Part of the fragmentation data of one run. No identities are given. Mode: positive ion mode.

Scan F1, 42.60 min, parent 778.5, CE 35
**above 25% of base peak** 357.2; 500.4; 518.2; 638.9; 665.6; 666.5; 680.3; 699.5; 700.3; 715.5

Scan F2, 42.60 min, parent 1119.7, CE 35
**above 25% of base peak** 649.6; 837.4; 881.5; 928.7; 962.7; 990.6; 1086.9; 1091.2; 1092.0; 1092.7

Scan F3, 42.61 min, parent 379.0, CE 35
**above 25% of base peak** 310.0; 311.0

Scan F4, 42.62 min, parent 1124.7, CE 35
**above 25% of base peak** 1065.7; 1066.7; 1105.8
**5-25%** 994.5; 995.7; 1106.7
**below 5%** 1037.7; 1038.7; 1095.6; 1096.8

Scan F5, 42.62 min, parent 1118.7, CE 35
**above 25% of base peak** 588.5; 776.8; 877.3; 881.7; 956.8; 1086.3; 1087.3; 1100.7
**5-25%** 397.5; 521.6

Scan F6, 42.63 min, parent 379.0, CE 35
**above 25% of base peak** 310.0; 311.0

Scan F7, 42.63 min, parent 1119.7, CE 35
**above 25% of base peak** 736.7; 759.1; 828.8; 837.8; 912.8; 1009.4; 1061.1; 1075.9; 1091.0; 1091.8

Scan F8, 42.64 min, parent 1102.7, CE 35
**above 25% of base peak** 647.3; 665.3; 666.4; 1083.7; 1084.7
**5-25%** 485.3; 486.3; 607.3; 648.3; 1043.5

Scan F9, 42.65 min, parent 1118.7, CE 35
**above 25% of base peak** 662.5; 698.3; 862.3; 874.4; 887.5; 921.8; 934.5; 989.8; 1059.1; 1091.7

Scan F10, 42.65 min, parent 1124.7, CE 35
**above 25% of base peak** 1065.6; 1066.7; 1106.6
**5-25%** 994.6; 995.6; 1105.6
**below 5%** 1037.7; 1038.7; 1095.7; 1096.6

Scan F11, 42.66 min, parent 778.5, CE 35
**above 25% of base peak** 500.3; 518.5; 665.4; 666.6
**5-25%** 520.7; 595.5; 679.4; 680.7; 699.6; 759.4

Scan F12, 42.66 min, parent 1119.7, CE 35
**above 25% of base peak** 507.3; 610.0; 681.4; 761.5; 810.8; 863.5; 948.8; 960.4; 1075.7; 1091.8

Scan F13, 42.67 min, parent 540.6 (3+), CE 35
**above 25% of base peak** 340.3
**5-25%** 283.2; 366.4; 522.3
**below 5%** 327.3; 380.2; 484.1; 486.7

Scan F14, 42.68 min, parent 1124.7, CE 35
**above 25% of base peak** 1065.7; 1066.6
**5-25%** 994.6; 995.6; 1105.7; 1106.6
**below 5%** 1037.6; 1038.7; 1095.6; 1096.6

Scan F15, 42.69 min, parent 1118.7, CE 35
**above 25% of base peak** 649.5; 727.7; 877.5; 910.8; 962.6; 1091.9
**5-25%** 665.1; 895.8; 1013.7; 1090.3

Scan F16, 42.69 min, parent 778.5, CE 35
**above 25% of base peak** 500.4; 518.3; 553.3; 588.7; 595.5; 607.3
**5-25%** 481.6; 570.7; 722.2; 760.3

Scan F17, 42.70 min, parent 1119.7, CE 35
**above 25% of base peak** 401.5; 528.5; 849.9; 1008.2; 1013.6; 1075.8; 1091.7; 1092.8
**5-25%** 930.4; 1089.8

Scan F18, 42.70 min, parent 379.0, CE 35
**above 25% of base peak** 310.0; 310.9

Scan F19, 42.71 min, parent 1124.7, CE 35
**above 25% of base peak** 1065.7; 1066.7; 1106.7
**5-25%** 994.6; 995.7; 1105.7
**below 5%** 1037.7; 1038.7; 1095.7; 1096.7

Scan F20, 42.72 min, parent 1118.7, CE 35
**above 25% of base peak** 696.9; 753.5; 763.5; 877.0; 890.6; 987.7; 989.6; 994.3; 1061.4; 1075.6

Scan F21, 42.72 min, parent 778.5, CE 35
**above 25% of base peak** 281.3; 500.4; 518.3; 589.5; 703.3; 704.0; 759.2; 760.5
**5-25%** 495.6; 596.2

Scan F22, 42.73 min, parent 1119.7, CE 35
**above 25% of base peak** 491.4; 599.7; 753.6; 796.3; 933.5; 962.7; 1066.4; 1087.7; 1091.8
**5-25%** 891.0

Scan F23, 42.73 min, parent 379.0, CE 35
**above 25% of base peak** 310.1; 311.0

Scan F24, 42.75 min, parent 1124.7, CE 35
**above 25% of base peak** 1065.7; 1066.6
**5-25%** 994.6; 995.6; 1105.7; 1106.7
**below 5%** 1037.6; 1038.8; 1095.7; 1096.7

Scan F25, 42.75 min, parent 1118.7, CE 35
**above 25% of base peak** 347.6; 634.1; 638.6; 794.2; 916.6; 938.6; 948.1; 1017.6; 1090.7; 1091.8

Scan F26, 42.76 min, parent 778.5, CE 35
**above 25% of base peak** 281.3; 500.3; 518.2; 520.9; 648.7; 667.0; 699.5; 712.6; 741.9; 760.2

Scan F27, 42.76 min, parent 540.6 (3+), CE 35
**above 25% of base peak** 340.3
**5-25%** 182.8; 239.0; 267.2; 283.2; 313.9; 327.2; 378.2; 425.0; 522.2

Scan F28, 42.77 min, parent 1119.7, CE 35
**above 25% of base peak** 973.0; 993.0; 1004.6; 1008.9; 1009.8; 1075.5; 1091.0; 1091.7; 1093.2; 1101.4

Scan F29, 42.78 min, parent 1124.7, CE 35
**above 25% of base peak** 1065.7; 1066.6; 1106.7
**5-25%** 994.6; 995.7; 1105.7
**below 5%** 1037.6; 1038.6; 1095.6; 1096.7

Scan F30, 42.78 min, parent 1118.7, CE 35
**above 25% of base peak** 505.3; 764.4; 962.6; 1091.8; 1098.5
**5-25%** 621.2; 776.2; 795.7; 877.5; 955.8

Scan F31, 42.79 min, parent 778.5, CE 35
**above 25% of base peak** 372.9; 500.3; 518.4; 666.5; 734.6
**5-25%** 650.2; 697.4; 700.5; 703.1; 759.8

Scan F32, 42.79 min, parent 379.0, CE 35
**above 25% of base peak** 310.0; 311.0

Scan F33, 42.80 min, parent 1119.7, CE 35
**above 25% of base peak** 513.4; 595.3; 602.4; 667.2; 736.2; 831.7; 1009.0; 1061.8; 1089.3; 1091.8

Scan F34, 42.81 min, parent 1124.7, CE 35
**above 25% of base peak** 1065.7; 1066.7
**5-25%** 994.7; 995.7; 1105.7; 1106.7
**below 5%** 1037.7; 1038.7; 1095.7; 1096.8

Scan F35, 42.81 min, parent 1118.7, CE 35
**above 25% of base peak** 486.1; 609.3; 610.4; 745.3; 765.9; 776.3; 789.9; 816.4; 1008.7; 1091.5

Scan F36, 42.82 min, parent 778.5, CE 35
**above 25% of base peak** 373.0; 500.5; 518.3; 553.3; 616.3; 647.4; 666.5; 699.4; 741.9; 759.7

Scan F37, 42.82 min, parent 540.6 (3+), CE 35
**above 25% of base peak** 313.3; 340.5; 428.4; 492.0; 498.7; 512.3
**5-25%** 232.5; 493.7; 510.1; 736.5

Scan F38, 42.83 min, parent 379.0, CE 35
**above 25% of base peak** 309.9; 310.9

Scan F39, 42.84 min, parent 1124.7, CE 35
**above 25% of base peak** 1065.7; 1066.6
**5-25%** 994.6; 995.7; 1105.7; 1106.6
**below 5%** 1037.7; 1038.7; 1095.7; 1096.7

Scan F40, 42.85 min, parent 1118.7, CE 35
**above 25% of base peak** 447.4; 588.5; 602.6; 640.5; 748.7; 895.4; 920.7; 963.0

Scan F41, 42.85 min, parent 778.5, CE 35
**above 25% of base peak** 352.6; 499.2; 500.5; 518.6; 625.9; 665.5; 680.6; 700.6; 702.9; 759.4

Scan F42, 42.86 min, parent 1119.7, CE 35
**above 25% of base peak** 722.5; 765.5; 777.1; 949.5; 1018.5; 1033.7; 1057.8; 1073.6; 1092.0; 1092.8

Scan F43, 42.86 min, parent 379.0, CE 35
**above 25% of base peak** 310.0; 311.0

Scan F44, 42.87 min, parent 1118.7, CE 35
**above 25% of base peak** 602.6; 790.5; 797.3; 908.5; 1008.5; 1034.6; 1100.2
**5-25%** 795.6; 956.7; 1091.7

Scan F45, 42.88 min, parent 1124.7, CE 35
**above 25% of base peak** 1065.7; 1066.7; 1106.7
**5-25%** 995.7; 1105.7
**below 5%** 863.5; 994.6; 1038.6; 1095.6; 1096.8

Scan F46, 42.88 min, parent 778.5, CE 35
**above 25% of base peak** 500.4; 518.5; 665.5; 666.6; 699.5; 700.5; 759.2; 760.4
**5-25%** 499.2; 694.7

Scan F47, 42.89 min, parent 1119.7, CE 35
**above 25% of base peak** 751.2; 772.8; 813.9; 877.8; 878.5; 896.6; 917.6; 1075.8; 1091.8; 1101.1

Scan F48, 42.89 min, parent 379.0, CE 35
**above 25% of base peak** 310.0; 311.0

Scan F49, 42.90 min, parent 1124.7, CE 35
**above 25% of base peak** 1065.7; 1066.7
**5-25%** 994.6; 995.6; 1105.7; 1106.7
**below 5%** 1037.6; 1038.5; 1095.6; 1096.7

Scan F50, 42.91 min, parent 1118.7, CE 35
**above 25% of base peak** 388.0; 455.5; 756.6; 877.3; 910.8; 962.5; 1057.1; 1074.5
**5-25%** 763.3; 937.1

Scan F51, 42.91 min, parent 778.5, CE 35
**above 25% of base peak** 500.4; 760.5
**5-25%** 331.5; 347.3; 397.3; 441.3; 513.1; 518.3; 666.7; 713.9

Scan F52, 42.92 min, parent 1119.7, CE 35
**above 25% of base peak** 680.6; 777.3; 910.4; 949.7; 1000.3; 1090.8; 1091.7
**5-25%** 782.3; 843.6; 1075.5

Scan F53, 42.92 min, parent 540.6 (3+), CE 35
**above 25% of base peak** 327.3; 417.7; 450.3; 472.3; 489.8; 498.6; 505.4; 512.0; 522.3; 523.0

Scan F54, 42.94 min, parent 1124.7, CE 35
**above 25% of base peak** 1065.7; 1066.6; 1106.7
**5-25%** 994.5; 995.6; 1105.7
**below 5%** 1037.7; 1038.7; 1095.7; 1096.8

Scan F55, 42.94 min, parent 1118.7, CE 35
**above 25% of base peak** 486.2; 582.5; 654.4; 948.2; 962.1; 1008.8
**5-25%** 588.7; 834.0; 1054.3; 1075.6

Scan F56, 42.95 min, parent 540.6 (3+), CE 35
**above 25% of base peak** 309.2; 324.3; 343.1; 412.7; 518.8; 522.0; 523.2; 526.9; 736.4; 744.0

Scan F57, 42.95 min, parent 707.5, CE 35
**above 25% of base peak** 595.5
**5-25%** 609.5; 689.4
**below 5%** 421.5; 433.3; 539.7; 553.7; 577.6; 613.5; 675.7

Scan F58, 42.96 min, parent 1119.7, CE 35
**above 25% of base peak** 810.7; 981.0; 1075.8; 1091.9
**5-25%** 664.2; 738.3; 795.7; 799.5; 1009.5; 1092.9

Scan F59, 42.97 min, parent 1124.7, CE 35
**above 25% of base peak** 1065.6; 1066.6
**5-25%** 994.7; 995.6; 1105.8; 1106.7
**below 5%** 864.6; 1037.6; 1038.8; 1096.8

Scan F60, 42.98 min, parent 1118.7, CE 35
**above 25% of base peak** 343.2; 665.2; 716.5; 748.4; 877.4; 895.7; 909.8; 964.9; 980.9; 985.3

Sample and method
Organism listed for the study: Brassica oleracea var. capitata
Instrument: LTQ-FT (Thermo Fisher Scientific)
Sample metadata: cultivar: YR Seisyun; organism: Brassica oleracea var. capitata; treatment: 6t compost; tissue: leaf
Project: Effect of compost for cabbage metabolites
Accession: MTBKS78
